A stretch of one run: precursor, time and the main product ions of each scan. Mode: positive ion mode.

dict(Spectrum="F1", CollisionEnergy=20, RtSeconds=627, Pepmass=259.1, mzs=np.array([84.0, 130.1]), intensities=np.array([100, 18]))

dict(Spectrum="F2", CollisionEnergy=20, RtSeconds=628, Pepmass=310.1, mzs=np.array([84.0, 97.0, 114.1, 130.1, 142.1, 148.1, 226.1, 274.1, 292.1, 293.1]), intensities=np.array([16, 20, 15, 25, 13, 19, 16, 34, 100, 16]))

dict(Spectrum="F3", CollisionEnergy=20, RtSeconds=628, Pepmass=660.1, mzs=np.array([338.1, 340.1]), intensities=np.array([85, 100]))

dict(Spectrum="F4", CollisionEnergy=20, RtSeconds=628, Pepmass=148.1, mzs=np.array([84.0, 85.0, 85.1, 102.1, 130.1, 148.1]), intensities=np.array([100, 3, 4, 21, 12, 2]))

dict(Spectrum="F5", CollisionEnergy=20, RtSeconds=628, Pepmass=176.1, mzs=np.array([70.1, 71.1, 113.1, 114.1, 114.1, 115.1, 116.1, 159.1, 160.1]), intensities=np.array([100, 5, 43, 7, 2, 5, 8, 36, 3]))

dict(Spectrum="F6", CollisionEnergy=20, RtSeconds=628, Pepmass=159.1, mzs=np.array([70.1, 71.1, 71.1, 96.1, 113.1, 114.1, 114.1, 115.1, 159.1]), intensities=np.array([100, 4, 3, 3, 47, 6, 4, 3, 8]))

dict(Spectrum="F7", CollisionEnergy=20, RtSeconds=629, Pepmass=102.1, mzs=np.array([84.0]), intensities=np.array([100]))

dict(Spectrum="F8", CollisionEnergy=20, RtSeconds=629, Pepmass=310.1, mzs=np.array([84.0, 85.0, 97.0, 102.1, 114.1, 126.1, 127.0, 130.1, 142.1, 148.1, 160.1, 226.1, 246.1, 274.1, 292.1, 293.1, 310.1]), intensities=np.array([16, 7, 24, 10, 18, 7, 8, 12, 7, 22, 9, 17, 11, 30, 100, 12, 15]))

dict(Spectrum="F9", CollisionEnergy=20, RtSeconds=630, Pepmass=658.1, mzs=np.array([338.1]), intensities=np.array([100]))

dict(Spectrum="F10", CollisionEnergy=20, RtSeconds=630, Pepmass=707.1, mzs=np.array([71.0, 88.1, 177.0, 179.0, 283.1, 285.1, 336.1, 337.1, 338.1, 340.1, 363.6, 364.6, 389.1, 390.1, 391.1, 393.1, 416.6, 417.6, 418.6, 442.1, 444.1, 446.1, 495.1, 497.1, 499.1, 550.1, 551.1, 552.1]), intensities=np.array([5, 6, 31, 11, 14, 9, 100, 7, 95, 22, 4, 5, 22, 6, 31, 10, 6, 10, 6, 26, 39, 11, 19, 39, 15, 6, 7, 4]))

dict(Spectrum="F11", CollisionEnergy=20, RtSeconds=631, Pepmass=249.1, mzs=np.array([74.1, 84.0, 120.1, 130.1]), intensities=np.array([100, 60, 72, 72]))

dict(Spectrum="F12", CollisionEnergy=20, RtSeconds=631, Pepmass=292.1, mzs=np.array([84.0, 86.1, 102.1, 130.1, 132.1, 148.1, 212.1, 230.1, 258.1, 276.2]), intensities=np.array([30, 4, 21, 31, 3, 100, 2, 7, 5, 14]))

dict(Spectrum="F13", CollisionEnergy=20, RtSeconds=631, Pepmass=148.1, mzs=np.array([84.0, 85.0, 85.1, 102.1, 130.1, 148.1]), intensities=np.array([100, 3, 5, 26, 11, 2]))

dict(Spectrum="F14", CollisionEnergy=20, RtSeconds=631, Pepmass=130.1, mzs=np.array([68.0, 70.1, 71.1, 74.0, 84.0, 85.1, 87.1, 88.1, 116.0, 130.1, 130.1]), intensities=np.array([2, 6, 19, 13, 100, 8, 3, 7, 2, 8, 7]))

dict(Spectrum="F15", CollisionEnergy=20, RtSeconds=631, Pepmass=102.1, mzs=np.array([84.0]), intensities=np.array([100]))

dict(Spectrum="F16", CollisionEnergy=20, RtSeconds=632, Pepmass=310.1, mzs=np.array([84.0, 85.0, 87.0, 97.0, 102.1, 114.1, 126.1, 127.0, 130.1, 142.1, 148.1, 160.1, 161.1, 208.1, 226.1, 246.1, 274.1, 292.1, 293.1, 294.1, 310.1]), intensities=np.array([13, 6, 5, 30, 11, 12, 6, 9, 13, 8, 27, 7, 8, 5, 11, 8, 25, 100, 13, 5, 9]))

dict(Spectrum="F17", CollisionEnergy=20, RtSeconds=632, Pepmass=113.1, mzs=np.array([70.1, 113.1]), intensities=np.array([100, 18]))

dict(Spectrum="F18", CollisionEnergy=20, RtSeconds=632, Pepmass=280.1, mzs=np.array([72.1, 84.0, 84.1, 87.0, 87.1, 97.0, 102.1, 102.1, 114.1, 118.1, 127.0, 130.1, 130.1, 133.1, 148.1, 161.1, 198.1, 216.1, 217.1, 234.1, 244.1, 245.1, 262.1, 263.1]), intensities=np.array([29, 8, 14, 6, 9, 6, 7, 7, 6, 17, 6, 9, 12, 56, 34, 6, 11, 49, 6, 7, 30, 5, 100, 11]))

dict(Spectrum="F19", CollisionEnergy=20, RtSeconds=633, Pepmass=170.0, mzs=np.array([83.1, 96.1, 109.1, 124.1, 170.1]), intensities=np.array([23, 17, 16, 100, 15]))

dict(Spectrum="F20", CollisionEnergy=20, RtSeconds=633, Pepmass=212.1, mzs=np.array([72.1, 106.1, 123.0, 212.1]), intensities=np.array([10, 43, 24, 100]))

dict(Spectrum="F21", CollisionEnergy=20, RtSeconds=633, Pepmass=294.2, mzs=np.array([84.0, 102.1, 130.1, 148.1, 149.1, 230.1, 258.1, 276.1]), intensities=np.array([27, 23, 33, 100, 6, 3, 2, 6]))

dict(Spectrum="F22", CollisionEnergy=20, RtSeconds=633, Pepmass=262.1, mzs=np.array([116.1]), intensities=np.array([100]))

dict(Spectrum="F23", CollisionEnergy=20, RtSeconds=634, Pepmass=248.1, mzs=np.array([74.1, 84.0, 130.1, 147.1, 246.2]), intensities=np.array([100, 77, 59, 62, 95]))

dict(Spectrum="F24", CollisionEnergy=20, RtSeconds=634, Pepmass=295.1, mzs=np.array([84.0, 102.1, 130.1, 148.1, 149.1, 230.1, 276.1]), intensities=np.array([25, 20, 27, 100, 6, 2, 5]))

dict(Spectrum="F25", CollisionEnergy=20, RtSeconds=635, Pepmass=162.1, mzs=np.array([98.1, 162.1]), intensities=np.array([100, 51]))

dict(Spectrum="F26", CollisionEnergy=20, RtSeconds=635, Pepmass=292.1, mzs=np.array([84.0, 102.1, 130.1, 148.1, 230.1, 258.1, 276.2]), intensities=np.array([29, 25, 31, 100, 4, 3, 8]))

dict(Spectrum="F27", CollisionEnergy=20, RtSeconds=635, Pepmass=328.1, mzs=np.array([120.1, 148.1, 264.1, 310.1]), intensities=np.array([21, 68, 24, 100]))

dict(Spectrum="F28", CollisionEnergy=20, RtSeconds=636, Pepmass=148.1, mzs=np.array([84.0, 85.0, 85.1, 102.1, 130.1, 148.1]), intensities=np.array([100, 3, 4, 23, 11, 2]))

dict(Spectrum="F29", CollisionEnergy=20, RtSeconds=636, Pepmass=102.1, mzs=np.array([84.0]), intensities=np.array([100]))

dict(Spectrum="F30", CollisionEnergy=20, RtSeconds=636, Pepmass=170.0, mzs=np.array([83.1, 109.1, 124.1, 170.1]), intensities=np.array([22, 14, 100, 14]))

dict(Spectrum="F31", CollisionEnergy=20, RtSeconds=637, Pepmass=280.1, mzs=np.array([69.0, 72.1, 84.1, 85.0, 97.0, 102.1, 114.1, 118.1, 127.0, 130.1, 130.1, 133.1, 143.1, 148.1, 150.1, 154.1, 161.1, 198.1, 216.1, 217.1, 234.1, 244.1, 262.1, 263.1, 280.1]), intensities=np.array([5, 28, 10, 5, 6, 7, 6, 18, 7, 4, 11, 19, 5, 14, 5, 5, 8, 13, 34, 8, 9, 31, 100, 12, 6]))

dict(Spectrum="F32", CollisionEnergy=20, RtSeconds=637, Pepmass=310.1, mzs=np.array([84.0, 85.0, 87.0, 97.0, 99.0, 102.1, 106.1, 114.1, 126.1, 127.0, 130.1, 142.1, 143.1, 148.1, 160.1, 161.1, 180.1, 208.1, 226.1, 246.1, 274.1, 276.1, 292.1, 293.1, 294.1, 310.1]), intensities=np.array([16, 9, 6, 29, 5, 9, 14, 16, 8, 9, 15, 12, 10, 31, 10, 8, 7, 6, 15, 17, 38, 6, 100, 11, 6, 9]))

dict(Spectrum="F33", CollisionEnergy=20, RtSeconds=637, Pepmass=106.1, mzs=np.array([70.0, 88.0, 104.1]), intensities=np.array([54, 100, 30]))

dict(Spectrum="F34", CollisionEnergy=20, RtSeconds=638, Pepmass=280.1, mzs=np.array([72.1, 73.0, 84.1, 85.0, 87.0, 97.0, 102.1, 112.0, 114.1, 118.1, 127.0, 130.1, 130.1, 133.1, 143.1, 148.1, 161.1, 198.1, 216.1, 234.1, 244.1, 262.1, 263.1, 280.1]), intensities=np.array([36, 6, 22, 11, 9, 7, 7, 5, 7, 25, 7, 6, 16, 16, 7, 17, 13, 13, 54, 10, 34, 100, 15, 6]))

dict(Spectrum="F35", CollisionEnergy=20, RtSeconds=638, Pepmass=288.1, mzs=np.array([85.0, 106.1, 126.0, 168.0, 270.1]), intensities=np.array([21, 100, 95, 34, 19]))

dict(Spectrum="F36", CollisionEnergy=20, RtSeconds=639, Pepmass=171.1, mzs=np.array([83.1, 96.1, 109.1, 124.1]), intensities=np.array([19, 22, 22, 100]))

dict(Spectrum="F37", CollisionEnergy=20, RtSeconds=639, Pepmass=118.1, mzs=np.array([118.1]), intensities=np.array([100]))

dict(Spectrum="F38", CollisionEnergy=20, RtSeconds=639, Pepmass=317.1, mzs=np.array([152.0, 170.0, 212.1, 315.2]), intensities=np.array([16, 100, 50, 40]))

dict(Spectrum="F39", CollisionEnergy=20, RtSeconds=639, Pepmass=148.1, mzs=np.array([84.0, 85.0, 85.1, 102.1, 130.1, 148.1]), intensities=np.array([100, 2, 4, 21, 11, 3]))

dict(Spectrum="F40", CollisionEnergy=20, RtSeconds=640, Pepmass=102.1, mzs=np.array([84.0]), intensities=np.array([100]))

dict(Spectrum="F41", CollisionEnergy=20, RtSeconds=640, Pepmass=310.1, mzs=np.array([69.0, 84.0, 85.0, 87.0, 97.0, 102.1, 106.1, 114.1, 126.1, 127.0, 130.1, 142.1, 143.1, 148.1, 160.1, 161.1, 162.1, 208.1, 210.1, 226.1, 238.1, 246.1, 274.1, 276.1, 292.1, 293.1, 294.1, 310.1]), intensities=np.array([5, 14, 7, 4, 29, 13, 9, 14, 6, 9, 27, 11, 6, 28, 10, 10, 5, 5, 5, 20, 4, 11, 28, 4, 100, 14, 8, 9]))

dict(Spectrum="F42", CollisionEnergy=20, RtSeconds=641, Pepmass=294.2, mzs=np.array([84.0, 85.0, 86.1, 87.0, 88.0, 97.0, 98.1, 102.1, 127.0, 128.1, 130.1, 131.1, 132.1, 143.1, 144.1, 148.1, 149.1, 161.1, 212.1, 230.1, 231.1, 248.2, 258.1, 276.2, 277.2, 294.2]), intensities=np.array([27, 3, 12, 3, 6, 3, 2, 18, 3, 3, 31, 2, 5, 2, 5, 100, 5, 4, 3, 15, 3, 2, 13, 40, 5, 3]))

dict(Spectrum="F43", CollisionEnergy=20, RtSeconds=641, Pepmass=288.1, mzs=np.array([85.0, 88.0, 97.0, 106.1, 126.0, 138.0, 168.0, 252.1, 270.1, 288.1]), intensities=np.array([28, 8, 8, 65, 100, 13, 39, 12, 21, 8]))

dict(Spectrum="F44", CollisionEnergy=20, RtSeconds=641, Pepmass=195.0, mzs=np.array([73.0, 77.0, 105.0]), intensities=np.array([37, 15, 100]))

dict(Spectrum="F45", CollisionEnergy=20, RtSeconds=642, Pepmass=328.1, mzs=np.array([120.1, 127.0, 130.1, 132.1, 148.1, 166.1, 264.1, 292.1, 310.1, 311.1]), intensities=np.array([30, 14, 14, 21, 46, 13, 28, 28, 100, 16]))

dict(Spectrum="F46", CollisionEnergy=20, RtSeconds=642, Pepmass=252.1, mzs=np.array([84.0, 90.1, 102.1, 130.1, 148.1, 188.1, 216.1, 234.1]), intensities=np.array([52, 36, 67, 31, 59, 41, 47, 100]))

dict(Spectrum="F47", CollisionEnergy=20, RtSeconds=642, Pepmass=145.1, mzs=np.array([84.0, 85.0, 102.1, 130.1]), intensities=np.array([100, 3, 19, 13]))

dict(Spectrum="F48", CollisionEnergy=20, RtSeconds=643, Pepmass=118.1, mzs=np.array([74.1, 118.1]), intensities=np.array([36, 100]))

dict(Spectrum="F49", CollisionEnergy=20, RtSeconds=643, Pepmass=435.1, mzs=np.array([126.0, 270.1, 288.1]), intensities=np.array([62, 30, 100]))

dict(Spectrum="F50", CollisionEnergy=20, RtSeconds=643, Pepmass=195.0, mzs=np.array([73.0, 77.0, 105.0, 106.0, 107.0]), intensities=np.array([30, 11, 100, 4, 4]))

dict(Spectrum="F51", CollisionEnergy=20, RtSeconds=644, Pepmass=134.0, mzs=np.array([70.0, 74.0, 88.0]), intensities=np.array([14, 100, 35]))

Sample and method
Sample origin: Homo sapiens
Acquired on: Bruker Impact II QqTOF
Method: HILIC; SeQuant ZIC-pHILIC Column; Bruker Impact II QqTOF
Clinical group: compensated NAFLD-related cirrhosis
Material: serum
Sample: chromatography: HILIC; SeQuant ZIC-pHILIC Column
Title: Cirrhosis-related metabolomics study
